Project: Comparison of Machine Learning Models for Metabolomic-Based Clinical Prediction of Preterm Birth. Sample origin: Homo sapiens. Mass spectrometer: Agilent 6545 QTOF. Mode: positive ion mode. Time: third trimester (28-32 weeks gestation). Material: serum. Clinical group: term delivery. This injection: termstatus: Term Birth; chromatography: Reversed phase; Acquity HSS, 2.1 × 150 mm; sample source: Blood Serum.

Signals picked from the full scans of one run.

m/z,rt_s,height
291.080,282,4.4e2
399.156,282,4.3e2
626.373,282,4.0e2
672.376,282,4.0e2
397.159,283,1.5e3
775.444,283,1.2e3
670.881,283,6.9e2
189.050,283,6.3e2
143.117,283,4.7e2
112.533,283,4.2e2
649.888,283,3.8e2
716.410,283,3.7e2
213.072,283,3.2e2
471.736,283,1.2e3
679.886,283,4.4e2
564.354,283,4.0e2
223.111,283,3.7e2
428.243,283,3.7e2
827.473,283,3.4e2
249.109,283,3.4e2
719.408,284,1.7e3
238.180,284,1.2e3
335.135,284,1.0e3
283.114,284,6.4e2
531.801,284,6.2e2
727.411,284,6.2e2
103.054,284,5.7e2
697.424,284,5.4e2
763.951,284,3.5e2
783.947,284,1.1e3
211.131,284,6.6e2
888.515,284,3.6e2
752.959,284,3.5e2
734.422,284,4.8e2
279.119,284,3.4e2
774.943,285,1.2e3
831.479,285,8.1e2
782.945,285,6.1e2
805.960,285,6.0e2
216.099,285,5.0e2
671.381,285,4.8e2
735.922,285,3.7e2
194.115,285,1.6e3
225.110,285,1.3e3
279.096,285,7.9e2
608.757,285,4.5e2
809.469,285,3.2e2
953.543,285,3.4e2
172.133,285,3.4e2
168.138,286,1.3e3
592.345,286,1.0e3
861.493,286,6.9e2
806.461,286,5.5e2
597.766,286,4.9e2
289.160,286,4.0e2
88.509,286,3.7e2
772.444,286,3.6e2
411.496,286,3.6e2
236.125,286,3.4e2
830.476,286,1.5e3
483.275,286,1.1e3
253.140,286,9.4e2
643.371,286,5.6e2
831.981,286,4.2e2
776.448,286,4.0e2
835.497,286,3.9e2
544.712,286,3.3e2
840.985,286,3.1e2
251.125,286,2.0e3
405.759,286,9.2e2
414.235,286,7.8e2
525.740,286,7.6e2
726.415,286,6.2e2
363.477,286,5.7e2
587.836,286,5.0e2
839.481,287,1.1e3
329.156,287,9.3e2
218.115,287,8.5e2
791.457,287,5.1e2
131.001,287,4.7e2
424.732,287,4.0e2
199.094,287,3.2e2
886.512,287,1.0e3
121.088,287,5.8e2
790.456,287,4.8e2
593.351,287,3.9e2
91.504,287,3.6e2
905.505,287,3.3e2
135.080,287,3.2e2
247.055,287,3.2e2
657.874,287,3.1e2
126.091,287,1.7e3
239.088,287,1.6e3
251.175,287,1.1e3
830.978,287,1.0e3
895.014,287,9.1e2
781.950,287,5.1e2
281.097,287,4.5e2
727.908,287,4.3e2
576.351,287,3.5e2
